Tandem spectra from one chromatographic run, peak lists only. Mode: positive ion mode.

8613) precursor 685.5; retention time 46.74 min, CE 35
{(215.1,227), (274.5,266), (317.3,245), (372.5,205), (396.8,268), (426.2,625), (473.2,161), (503.1,326), (544.4,214), (551.5,254), (559.2,185), (573.6,425), (587.4,921), (616.9,222), (624.2,372), (625.3,403), (626.9,231), (627.7,1000), (629.5,352), (643.4,565), (667.5,778), (668.9,273)}

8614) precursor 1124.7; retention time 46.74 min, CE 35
{(863.5,23), (864.5,19), (898.6,16), (899.5,14), (948.7,10), (949.7,12), (994.7,76), (995.6,66), (1037.7,40), (1038.7,36), (1061.7,13), (1062.8,11), (1065.7,960), (1066.7,1000), (1095.7,35), (1096.7,41), (1105.7,222), (1106.6,231)}

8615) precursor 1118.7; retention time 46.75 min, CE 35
{(338.0,64), (477.3,141), (602.3,88), (655.2,69), (747.3,115), (750.5,57), (794.6,64), (799.7,65), (915.4,110), (918.7,72), (945.3,79), (955.9,85), (961.6,74), (962.7,112), (1023.6,117), (1024.7,88), (1047.7,72), (1061.8,56), (1073.8,161), (1075.7,96), (1089.8,106), (1091.7,1000)}

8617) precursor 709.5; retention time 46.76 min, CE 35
{(317.3,16), (505.3,13), (561.4,12), (579.5,17), (597.4,1000), (598.1,12), (611.5,13), (691.5,22)}

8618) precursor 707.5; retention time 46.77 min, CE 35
{(241.4,19), (317.5,12), (378.2,12), (383.4,15), (393.3,10), (405.6,11), (473.5,17), (487.7,16), (521.5,17), (539.7,52), (559.6,17), (577.3,33), (595.4,1000), (609.4,19), (613.5,53), (689.3,14), (697.9,17)}

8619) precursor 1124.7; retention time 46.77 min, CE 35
{(863.5,17), (864.5,24), (898.6,12), (899.6,13), (994.5,39), (995.6,59), (1037.6,15), (1038.7,31), (1061.8,11), (1062.8,12), (1065.7,490), (1066.6,1000), (1067.7,13), (1095.7,21), (1096.7,37), (1105.8,127), (1106.7,255)}

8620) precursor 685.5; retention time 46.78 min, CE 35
{(253.3,781), (257.6,461), (275.3,301), (301.2,280), (319.3,177), (329.9,283), (425.7,455), (441.3,504), (461.5,290), (472.5,504), (517.2,387), (559.5,202), (568.4,679), (572.6,154), (573.5,1000), (587.3,408), (605.4,758), (610.6,273), (616.5,196), (621.2,334), (627.7,406), (642.6,469)}

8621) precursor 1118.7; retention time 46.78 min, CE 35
{(491.3,124), (524.9,207), (540.4,121), (586.5,103), (652.4,124), (667.0,191), (795.6,139), (812.5,120), (877.4,242), (906.5,233), (924.5,164), (930.8,221), (948.6,169), (962.7,500), (985.6,129), (988.9,237), (1000.5,165), (1003.9,90), (1008.6,644), (1013.5,271), (1090.1,341), (1091.6,1000)}

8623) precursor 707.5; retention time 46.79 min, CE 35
{(317.3,25), (521.5,28), (539.4,11), (577.4,35), (595.4,1000), (609.4,15), (613.6,50), (689.4,34)}

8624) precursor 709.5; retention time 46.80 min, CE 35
{(561.4,10), (579.5,17), (597.4,1000), (691.4,22)}

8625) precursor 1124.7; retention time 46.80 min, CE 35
{(863.5,20), (864.5,22), (898.6,11), (948.5,12), (949.6,15), (994.6,66), (995.6,67), (1037.7,26), (1038.7,37), (1062.7,15), (1065.6,763), (1066.7,1000), (1067.6,23), (1095.6,30), (1096.6,35), (1105.7,175), (1106.7,269)}

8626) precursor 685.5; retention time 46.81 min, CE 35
{(223.0,158), (243.6,210), (307.3,922), (373.0,244), (375.2,156), (391.1,185), (395.5,226), (405.3,371), (413.2,545), (425.2,226), (426.4,383), (447.1,221), (471.6,355), (473.4,340), (506.4,288), (573.5,829), (587.4,369), (597.4,159), (605.5,193), (621.5,1000), (625.8,618), (627.3,435)}

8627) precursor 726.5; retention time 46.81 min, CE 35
{(288.9,125), (330.1,359), (337.5,262), (403.1,145), (420.3,539), (427.4,152), (428.2,172), (478.5,377), (491.1,351), (509.9,396), (514.4,304), (527.4,182), (572.5,968), (596.5,170), (613.2,215), (614.5,1000), (627.7,315), (628.6,197), (646.5,333), (647.6,657), (668.2,416), (681.9,152)}

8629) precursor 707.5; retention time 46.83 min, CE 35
{(437.6,11), (451.4,17), (457.2,11), (521.5,54), (539.6,17), (559.5,20), (577.6,15), (594.9,47), (595.5,1000), (609.5,15), (613.2,36), (675.3,11), (689.4,28)}

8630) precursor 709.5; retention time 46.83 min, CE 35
{(499.4,10), (523.4,12), (533.5,10), (541.4,21), (578.4,11), (579.4,49), (597.4,1000), (611.5,13), (691.5,74)}

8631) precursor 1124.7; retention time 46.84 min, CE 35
{(863.5,23), (864.5,14), (898.7,18), (899.6,11), (994.6,83), (995.6,57), (1037.6,30), (1038.7,35), (1061.7,15), (1062.8,12), (1065.7,1000), (1066.6,869), (1095.7,31), (1096.7,37), (1105.7,229), (1106.7,216)}

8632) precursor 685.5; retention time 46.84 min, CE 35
{(221.3,730), (267.1,451), (309.1,213), (362.3,282), (369.4,267), (375.3,339), (447.5,1000), (455.8,354), (457.3,283), (458.1,447), (473.4,261), (517.8,242), (538.4,298), (546.3,499), (573.6,447), (587.3,955), (611.5,470), (615.2,496), (626.4,518), (627.8,556), (657.3,750), (667.1,506)}

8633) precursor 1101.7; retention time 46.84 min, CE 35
{(339.2,71), (391.3,44), (485.3,216), (486.3,107), (504.2,42), (598.3,32), (607.2,86), (632.3,28), (637.4,33), (647.3,286), (665.3,1000), (745.3,32), (834.4,29), (859.3,31), (891.2,39), (891.8,55), (970.5,50), (988.3,43), (1043.5,179), (1073.5,41), (1083.1,55), (1083.7,283)}

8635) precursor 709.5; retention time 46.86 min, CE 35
{(317.3,11), (541.6,14), (579.4,22), (596.5,107), (597.5,1000), (611.4,10), (691.4,31)}

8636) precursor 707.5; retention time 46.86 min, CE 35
{(317.1,17), (511.4,14), (521.5,40), (539.5,13), (555.4,12), (559.7,19), (577.5,29), (595.5,1000), (609.4,13), (613.5,51), (689.4,33)}

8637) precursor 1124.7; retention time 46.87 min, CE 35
{(863.5,28), (864.6,23), (898.6,16), (899.6,11), (949.7,11), (994.6,60), (995.6,64), (1037.7,31), (1038.7,39), (1061.8,16), (1062.8,15), (1065.7,836), (1066.6,1000), (1067.7,21), (1095.7,26), (1096.7,38), (1105.7,205), (1106.7,239), (1107.8,11)}

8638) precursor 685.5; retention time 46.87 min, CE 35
{(232.3,102), (286.0,138), (316.9,317), (334.5,355), (385.0,83), (407.3,93), (429.2,162), (460.7,158), (474.2,268), (573.6,723), (576.4,176), (587.5,1000), (594.9,140), (605.6,464), (621.3,219), (627.7,367), (641.4,139), (643.4,244), (651.1,73), (653.0,282), (653.8,169), (667.7,154)}

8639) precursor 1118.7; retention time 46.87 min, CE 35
{(524.4,134), (588.5,86), (667.7,161), (722.7,139), (724.5,141), (735.5,177), (779.5,177), (783.8,98), (799.6,67), (877.4,750), (896.8,257), (946.8,412), (953.9,207), (957.8,131), (962.6,99), (999.5,111), (1000.4,87), (1008.7,1000), (1060.7,203), (1075.9,124), (1089.5,116), (1091.7,457)}

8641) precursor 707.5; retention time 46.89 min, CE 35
{(289.4,11), (370.1,20), (379.3,16), (383.5,17), (451.4,12), (469.3,20), (471.5,15), (509.4,27), (521.6,55), (523.7,11), (531.3,11), (539.5,19), (569.1,12), (573.6,26), (577.5,15), (595.5,1000), (609.3,37), (613.5,101), (620.3,12), (676.5,19), (689.4,24), (690.5,14)}

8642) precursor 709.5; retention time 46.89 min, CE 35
{(317.3,18), (522.9,19), (541.6,16), (579.2,13), (596.6,208), (597.5,1000), (691.5,13)}

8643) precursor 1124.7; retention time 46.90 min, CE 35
{(863.6,16), (864.6,22), (882.5,12), (898.5,15), (899.6,15), (949.7,12), (994.6,56), (995.6,76), (1037.6,31), (1038.6,35), (1061.8,15), (1062.8,22), (1065.6,735), (1066.6,1000), (1067.5,11), (1095.6,28), (1096.6,41), (1105.7,168), (1106.6,279)}

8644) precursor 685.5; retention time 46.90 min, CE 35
{(253.3,62), (373.3,169), (428.5,350), (429.3,311), (447.3,260), (465.6,139), (473.4,221), (475.4,177), (487.7,86), (493.0,81), (506.4,62), (565.4,155), (573.5,1000), (583.3,159), (587.4,540), (594.6,85), (601.2,287), (614.2,91), (627.1,152), (642.8,152), (666.4,114), (667.6,226)}

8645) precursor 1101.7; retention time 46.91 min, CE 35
{(339.1,57), (372.2,40), (391.3,32), (485.2,215), (486.2,88), (504.3,63), (598.2,38), (607.4,103), (632.5,49), (637.3,32), (647.2,280), (665.3,1000), (745.2,28), (778.4,25), (873.5,26), (891.3,89), (892.2,73), (970.5,45), (988.6,31), (1043.3,187), (1073.5,44), (1083.6,332)}

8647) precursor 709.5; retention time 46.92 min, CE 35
{(317.3,19), (561.5,10), (579.4,18), (597.4,1000), (691.2,26)}

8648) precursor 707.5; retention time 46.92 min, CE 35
{(317.2,25), (473.3,11), (521.5,22), (539.4,12), (559.4,15), (577.7,20), (595.4,1000), (596.0,10), (613.5,37), (689.5,24)}

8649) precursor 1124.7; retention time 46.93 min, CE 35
{(863.5,11), (864.5,21), (899.7,13), (994.6,42), (995.7,65), (1037.6,15), (1038.6,34), (1062.8,19), (1065.7,497), (1066.7,1000), (1067.6,17), (1095.6,20), (1096.7,35), (1105.7,113), (1106.7,252)}

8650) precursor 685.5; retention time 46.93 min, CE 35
{(259.3,318), (275.2,429), (323.3,248), (349.7,227), (356.3,492), (357.7,558), (373.1,156), (405.4,416), (424.4,525), (473.4,222), (523.5,550), (528.3,315), (573.3,784), (587.6,1000), (611.5,415), (623.1,497), (625.4,129), (626.7,188), (641.4,209), (653.2,382), (657.9,363), (666.8,208)}

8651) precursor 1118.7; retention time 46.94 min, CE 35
{(381.0,193), (397.4,376), (514.3,369), (587.1,185), (659.4,201), (725.1,331), (753.6,320), (770.6,324), (795.3,261), (802.3,435), (816.4,234), (877.9,1000), (894.6,195), (904.8,233), (948.5,583), (962.6,166), (1005.5,306), (1008.0,404), (1074.7,282), (1075.6,190), (1089.6,371), (1091.8,883)}

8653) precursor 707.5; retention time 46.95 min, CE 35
{(317.2,22), (503.4,11), (521.5,30), (539.4,28), (559.4,13), (577.6,36), (594.9,62), (595.6,1000), (609.5,12), (613.6,50), (689.4,32)}

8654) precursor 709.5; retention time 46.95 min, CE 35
{(317.2,18), (561.4,20), (579.4,19), (596.6,173), (597.5,1000), (691.0,13), (691.6,19)}

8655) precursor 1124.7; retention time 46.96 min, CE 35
{(863.5,24), (864.5,19), (899.6,14), (948.8,10), (994.6,53), (995.7,74), (1037.6,25), (1038.7,38), (1061.7,13), (1062.7,14), (1065.7,777), (1066.7,1000), (1067.5,13), (1095.6,29), (1096.7,28), (1105.7,178), (1106.6,274)}

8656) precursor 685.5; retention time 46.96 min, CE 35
{(275.2,299), (293.1,250), (317.3,648), (394.3,710), (429.3,1000), (573.8,526), (581.7,453), (587.6,770), (608.3,114), (625.4,373), (627.7,613), (641.6,171), (655.6,163)}

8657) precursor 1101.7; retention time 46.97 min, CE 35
{(339.2,90), (391.2,29), (485.3,219), (486.3,83), (504.3,66), (514.3,36), (535.6,27), (598.4,45), (607.3,104), (632.4,47), (647.2,267), (665.3,1000), (712.3,31), (745.5,26), (875.4,45), (891.4,73), (892.4,70), (970.5,50), (988.5,48), (1043.5,173), (1073.7,28), (1083.6,343)}

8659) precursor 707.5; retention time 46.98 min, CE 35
{(317.4,17), (447.3,11), (503.5,18), (521.5,31), (539.4,21), (559.5,20), (573.3,12), (577.5,26), (594.9,75), (595.6,1000), (613.5,49), (675.3,18), (689.4,35)}

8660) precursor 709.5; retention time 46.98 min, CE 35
{(317.3,15), (523.4,11), (579.5,16), (595.7,16), (596.9,244), (597.5,1000), (611.4,16), (691.5,17)}

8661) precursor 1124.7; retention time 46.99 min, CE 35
{(863.5,24), (864.6,17), (898.6,20), (948.6,11), (994.6,78), (995.7,62), (1037.7,30), (1038.7,27), (1061.7,17), (1062.7,16), (1065.7,1000), (1066.6,799), (1095.7,36), (1096.7,32), (1105.7,231), (1106.7,210)}

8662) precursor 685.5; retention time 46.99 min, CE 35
{(192.2,228), (269.2,225), (317.3,276), (318.4,207), (321.3,264), (338.9,366), (345.7,154), (372.2,239), (399.1,283), (421.1,220), (429.1,399), (496.8,373), (521.4,559), (557.6,310), (569.4,327), (572.4,358), (573.5,449), (587.4,1000), (616.9,159), (626.1,190), (657.4,549), (667.7,521)}

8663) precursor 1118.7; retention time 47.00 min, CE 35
{(431.5,149), (524.2,122), (616.6,143), (681.3,276), (686.6,392), (763.2,124), (768.1,326), (797.1,326), (890.8,235), (914.8,144), (916.6,384), (957.2,118), (961.9,274), (1008.5,244), (1018.0,132), (1021.9,395), (1047.7,149), (1074.4,131), (1075.3,504), (1075.9,260), (1091.6,1000), (1101.9,211)}

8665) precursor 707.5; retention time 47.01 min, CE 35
{(355.4,10), (433.2,13), (497.6,18), (503.5,17), (511.6,15), (521.5,36), (539.5,25), (559.4,10), (573.5,25), (577.5,31), (595.5,1000), (613.5,58), (675.5,23), (689.4,22)}

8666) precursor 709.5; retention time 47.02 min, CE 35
{(317.3,13), (523.4,14), (541.5,11), (579.3,30), (596.5,131), (597.5,1000), (611.5,18), (614.4,14), (691.5,37)}

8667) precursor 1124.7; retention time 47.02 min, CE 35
{(863.5,23), (864.5,15), (898.5,17), (948.8,11), (994.6,61), (995.6,65), (1037.7,31), (1038.7,40), (1061.7,11), (1062.8,18), (1065.7,930), (1066.6,1000), (1095.6,28), (1096.7,45), (1105.7,215), (1106.7,248)}

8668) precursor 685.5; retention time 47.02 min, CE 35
{(195.2,447), (261.3,239), (294.3,194), (323.5,212), (371.4,116), (384.2,194), (433.1,495), (443.3,255), (472.5,89), (473.2,456), (478.5,1000), (490.5,499), (527.2,142), (556.5,151), (570.3,81), (573.6,186), (587.9,116), (624.9,519), (630.0,239), (647.5,429), (666.4,464), (667.6,898)}

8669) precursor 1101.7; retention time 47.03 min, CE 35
{(339.2,48), (485.3,236), (486.3,61), (504.2,48), (536.2,30), (598.3,23), (607.3,84), (632.3,38), (647.3,332), (665.3,1000), (712.4,27), (745.4,48), (833.4,35), (875.2,30), (891.4,79), (892.4,51), (970.5,59), (988.5,35), (1043.5,184), (1073.6,35), (1082.9,24), (1083.7,422)}

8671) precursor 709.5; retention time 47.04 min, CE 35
{(541.1,11), (579.6,32), (596.6,158), (597.6,1000), (611.4,13), (691.4,39)}

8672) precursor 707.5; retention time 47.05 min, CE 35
{(503.5,14), (521.5,26), (539.5,27), (559.6,21), (573.6,15), (577.5,45), (595.4,1000), (613.5,66), (675.5,15), (689.6,25)}

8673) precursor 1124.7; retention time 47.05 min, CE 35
{(863.5,14), (864.5,20), (881.5,13), (898.6,16), (948.6,13), (994.5,74), (995.6,59), (1037.6,37), (1038.7,33), (1061.8,12), (1062.8,14), (1065.7,1000), (1066.6,910), (1095.8,42), (1096.8,29), (1105.7,246), (1106.7,222)}

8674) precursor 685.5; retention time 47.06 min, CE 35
{(227.2,131), (263.1,140), (317.5,209), (347.4,305), (426.1,256), (429.6,519), (441.5,122), (445.4,209), (473.1,409), (499.4,624), (573.3,815), (575.3,199), (585.4,204), (587.5,465), (607.4,189), (628.2,477), (642.2,179), (643.0,1000), (650.5,194), (653.7,239), (667.1,234), (668.0,199)}

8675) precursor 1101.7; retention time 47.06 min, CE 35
{(339.2,37), (357.3,24), (391.4,23), (485.4,192), (486.4,65), (504.2,54), (514.2,25), (536.3,20), (598.4,27), (607.3,79), (632.5,37), (647.2,356), (665.3,1000), (745.4,34), (859.3,28), (891.4,75), (892.3,84), (970.6,55), (988.5,36), (1043.4,180), (1073.5,44), (1083.7,342)}

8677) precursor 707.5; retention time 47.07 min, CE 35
{(317.3,12), (497.4,11), (503.6,16), (511.3,10), (521.4,37), (539.5,25), (577.6,21), (595.5,1000), (609.5,13), (613.5,74), (675.5,13), (689.4,19)}

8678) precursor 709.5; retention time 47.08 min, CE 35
{(210.3,13), (297.2,10), (317.5,17), (342.2,10), (396.8,37), (398.2,12), (441.5,11), (485.3,12), (487.6,15), (502.8,26), (505.6,11), (523.4,13), (577.5,11), (579.6,26), (582.2,11), (595.3,23), (596.4,199), (597.6,1000), (611.6,20), (621.3,19), (690.5,39), (691.5,36)}

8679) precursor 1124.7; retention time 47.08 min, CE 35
{(863.6,24), (864.6,23), (898.6,14), (899.6,15), (949.7,12), (994.6,54), (995.6,69), (1037.6,31), (1038.7,44), (1061.7,12), (1062.7,15), (1065.7,792), (1066.6,1000), (1067.5,13), (1095.6,25), (1096.7,42), (1105.7,175), (1106.7,259)}

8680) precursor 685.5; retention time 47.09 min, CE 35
{(214.1,299), (245.3,314), (336.4,367), (366.4,177), (377.6,214), (400.1,264), (405.5,235), (431.3,485), (465.7,402), (473.1,255), (474.3,306), (513.5,166), (547.3,367), (573.5,552), (587.4,1000), (592.5,186), (613.4,336), (625.1,420), (626.7,321), (627.9,177), (657.3,282), (658.2,211)}

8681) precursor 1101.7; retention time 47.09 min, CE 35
{(339.3,72), (357.2,24), (391.3,33), (485.2,244), (486.1,62), (504.4,49), (536.0,23), (598.3,29), (607.3,93), (632.2,34), (647.3,369), (665.3,1000), (712.4,23), (745.4,30), (873.3,32), (891.4,94), (892.4,81), (970.4,56), (988.5,61), (1043.4,229), (1083.0,29), (1083.7,365)}

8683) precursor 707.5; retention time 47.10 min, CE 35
{(309.4,10), (335.4,11), (397.4,16), (499.4,12), (503.5,26), (521.6,20), (539.3,14), (577.6,27), (595.5,1000), (609.4,11), (613.5,95), (689.5,33)}

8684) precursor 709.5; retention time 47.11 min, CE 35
{(317.3,19), (561.4,10), (579.5,27), (596.6,141), (597.4,1000), (611.4,11), (614.4,11), (691.4,23)}

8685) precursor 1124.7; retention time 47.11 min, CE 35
{(863.5,22), (864.5,21), (898.6,23), (899.6,13), (949.7,15), (994.6,46), (995.6,73), (1037.6,34), (1038.7,39), (1061.8,14), (1062.8,24), (1065.7,816), (1066.6,1000), (1067.5,18), (1095.7,24), (1096.6,36), (1105.7,189), (1106.7,267)}

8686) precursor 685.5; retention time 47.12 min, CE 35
{(261.5,125), (291.4,139), (317.3,1000), (332.4,176), (373.3,83), (406.7,76), (425.8,408), (465.2,95), (488.0,126), (521.0,106), (573.2,114), (576.5,145), (585.0,221), (587.6,297), (591.2,167), (625.0,107), (627.7,520), (640.5,183), (643.2,786), (653.4,214), (667.0,374), (669.2,518)}

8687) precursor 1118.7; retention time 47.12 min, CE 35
{(588.5,92), (668.4,420), (673.3,92), (689.3,269), (720.2,132), (722.6,136), (762.2,156), (763.6,82), (840.5,165), (863.9,167), (876.9,89), (910.4,228), (917.3,147), (962.6,302), (966.0,108), (989.4,126), (990.4,136), (994.5,81), (1008.6,472), (1075.4,82), (1090.2,406), (1091.5,1000)}

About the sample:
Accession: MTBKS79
